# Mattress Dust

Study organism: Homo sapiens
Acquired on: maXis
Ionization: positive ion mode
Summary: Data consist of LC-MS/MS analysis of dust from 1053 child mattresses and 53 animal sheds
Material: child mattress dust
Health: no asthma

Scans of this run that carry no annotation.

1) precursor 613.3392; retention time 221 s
# MZ;Relative
287.056;1
613.340;100

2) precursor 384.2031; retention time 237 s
# MZ;Relative
133.088;8
205.130;13
382.197;13
384.203;100

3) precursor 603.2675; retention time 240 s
# MZ;Relative
103.074;2
133.086;2
177.112;4
209.047;4
227.059;46
228.063;5
245.070;58
246.074;11
263.080;30
264.082;4
281.097;3
415.164;100
416.167;29
417.169;3
419.143;2
433.177;4

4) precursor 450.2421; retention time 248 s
# MZ;Relative
133.085;6
177.115;6
189.038;4
233.073;4
447.237;8
447.736;10
450.242;100

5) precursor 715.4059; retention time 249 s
# MZ;Relative
715.406;100

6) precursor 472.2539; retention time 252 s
# MZ;Relative
133.087;8
177.111;4
447.737;4
469.246;7
469.750;5
470.259;6
472.254;100

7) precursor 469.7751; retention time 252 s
# MZ;Relative
133.089;75
144.077;87
177.114;100
221.139;62
240.109;57

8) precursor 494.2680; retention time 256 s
# MZ;Relative
177.110;4
491.764;9
494.269;100

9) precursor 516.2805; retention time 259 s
# MZ;Relative
133.086;8
144.077;7
166.090;6
177.115;11
513.278;6
513.769;9
516.281;100

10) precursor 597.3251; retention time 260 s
# MZ;Relative
133.094;7
463.271;6
481.263;7
525.296;6
594.809;9
597.325;100

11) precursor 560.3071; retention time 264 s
# MZ;Relative
133.086;10
144.078;12
277.094;5
557.304;6
557.807;7
558.301;9
560.306;100

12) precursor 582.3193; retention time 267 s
# MZ;Relative
133.085;6
144.076;6
166.092;6
177.111;5
582.319;100

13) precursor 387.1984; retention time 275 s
# MZ;Relative
217.115;3
387.198;100

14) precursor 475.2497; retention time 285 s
# MZ;Relative
287.145;4
475.251;100

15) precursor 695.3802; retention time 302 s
# MZ;Relative
215.123;4
695.381;100

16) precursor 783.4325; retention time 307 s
# MZ;Relative
215.130;3
783.432;100

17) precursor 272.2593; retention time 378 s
# MZ;Relative
104.072;21
272.258;100

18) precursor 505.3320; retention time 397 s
# MZ;Relative
503.362;6
505.334;100

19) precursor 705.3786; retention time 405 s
# MZ;Relative
705.381;100

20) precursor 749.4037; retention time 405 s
# MZ;Relative
747.372;3
749.407;100

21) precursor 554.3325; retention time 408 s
# MZ;Relative
133.087;6
135.120;11
144.076;9
177.111;10
259.116;8
303.145;12
304.139;6
347.166;9
349.184;10
391.198;15
394.206;6
435.220;15
437.236;9
479.240;9
481.260;11
523.273;9
525.293;9
526.289;5
554.331;100

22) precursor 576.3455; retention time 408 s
# MZ;Relative
133.087;7
135.118;6
177.113;5
215.084;4
303.140;8
347.167;5
349.174;4
391.195;7
392.196;4
393.206;6
435.214;8
437.232;7
479.244;10
481.265;6
523.277;9
525.288;6
567.299;9
568.311;6
570.313;4
576.347;100

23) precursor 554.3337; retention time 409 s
# MZ;Relative
107.089;7
133.088;13
135.117;9
259.115;11
303.142;16
304.139;7
305.159;7
315.167;4
347.168;9
348.170;8
391.195;18
393.213;4
435.216;12
436.228;6
437.237;8
479.244;16
481.267;9
507.283;4
523.271;5
525.279;6
539.357;6
554.332;100

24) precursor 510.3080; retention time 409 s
# MZ;Relative
135.116;15
177.114;10
215.086;6
249.113;8
259.114;8
261.132;8
303.144;9
305.153;8
347.167;14
349.182;6
391.198;18
392.199;6
393.210;11
435.223;16
436.232;6
437.235;13
479.243;13
481.260;17
510.307;100

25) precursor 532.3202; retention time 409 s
# MZ;Relative
121.101;5
133.085;6
135.117;10
177.111;7
259.114;19
262.135;6
303.143;13
304.144;5
347.166;15
349.175;7
391.194;13
392.195;6
393.209;9
409.183;6
435.219;15
436.224;8
437.242;7
479.246;13
480.251;7
481.261;7
523.272;9
525.295;6
526.295;5
530.360;16
532.320;100

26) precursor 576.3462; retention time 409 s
# MZ;Relative
121.104;5
133.088;9
135.118;12
259.119;8
261.135;5
271.134;9
303.142;11
305.155;6
347.168;12
348.169;8
391.198;12
435.217;13
436.225;5
437.237;10
479.242;15
481.257;7
523.270;11
525.291;6
567.298;10
569.312;9
574.393;9
576.346;100

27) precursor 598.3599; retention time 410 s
# MZ;Relative
135.117;6
171.141;8
177.113;11
303.143;12
315.158;6
337.167;6
347.165;16
391.196;13
392.202;7
393.208;11
435.219;15
436.228;8
479.239;8
481.261;12
523.273;13
567.299;6
569.313;9
598.359;100

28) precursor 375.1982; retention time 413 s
# MZ;Relative
155.016;4
179.053;4
211.080;6
226.217;100
227.220;18
319.137;6
343.176;20
344.175;7
358.195;31
359.198;8
360.197;4
375.199;40

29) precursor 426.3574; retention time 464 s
# MZ;Relative
95.084;9
109.099;4
123.120;5
137.129;5
147.118;4
159.120;5
307.263;100
308.265;26
309.267;4
426.353;15

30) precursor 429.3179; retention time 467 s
# MZ;Relative
113.964;9
307.262;13
308.268;10
323.309;5
324.314;9
429.317;100

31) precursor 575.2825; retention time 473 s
# MZ;Relative
227.193;4
455.332;11
495.321;6
575.281;100

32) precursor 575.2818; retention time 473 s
# MZ;Relative
149.023;9
193.048;5
455.335;13
456.333;7
495.332;7
575.283;100

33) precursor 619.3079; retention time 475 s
# MZ;Relative
177.113;1
206.062;1
308.035;2
499.361;5
500.362;1
539.356;2
577.122;1
617.387;2
619.307;100

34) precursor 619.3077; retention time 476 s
# MZ;Relative
133.089;3
499.358;9
500.346;3
500.378;4
617.353;3
619.308;100

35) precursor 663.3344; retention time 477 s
# MZ;Relative
543.381;5
544.392;1
561.405;1
563.397;2
583.380;1
661.394;3
663.334;100

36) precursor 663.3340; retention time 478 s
# MZ;Relative
133.087;2
543.379;4
563.428;2
661.399;4
663.336;100

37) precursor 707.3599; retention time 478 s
# MZ;Relative
587.415;3
607.427;4
707.360;100

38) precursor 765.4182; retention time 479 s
# MZ;Relative
765.419;100

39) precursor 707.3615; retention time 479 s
# MZ;Relative
133.085;2
587.411;3
588.408;2
605.422;2
607.432;2
707.360;100

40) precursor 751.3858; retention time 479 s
# MZ;Relative
402.355;4
631.424;4
650.451;3
651.454;4
751.386;100

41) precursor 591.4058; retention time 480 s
# MZ;Relative
133.085;4
589.316;5
591.406;100

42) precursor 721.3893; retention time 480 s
# MZ;Relative
639.357;6
641.372;5
721.393;100

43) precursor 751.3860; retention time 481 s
# MZ;Relative
631.443;4
650.444;5
651.444;4
751.387;100

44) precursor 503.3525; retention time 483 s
# MZ;Relative
133.082;6
144.079;14
283.263;6
501.255;12
503.353;100

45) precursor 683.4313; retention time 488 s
# MZ;Relative
177.113;3
683.430;100

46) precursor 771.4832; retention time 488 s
# MZ;Relative
771.484;100

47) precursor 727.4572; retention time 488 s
# MZ;Relative
727.456;100

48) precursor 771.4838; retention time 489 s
# MZ;Relative
771.482;100

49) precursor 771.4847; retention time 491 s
# MZ;Relative
771.484;100

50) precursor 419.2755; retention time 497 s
# MZ;Relative
112.048;1
127.037;1
155.069;3
171.063;2
293.135;7
297.278;11
298.282;8
299.283;1
416.373;2
419.275;100

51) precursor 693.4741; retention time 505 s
# MZ;Relative
693.473;100
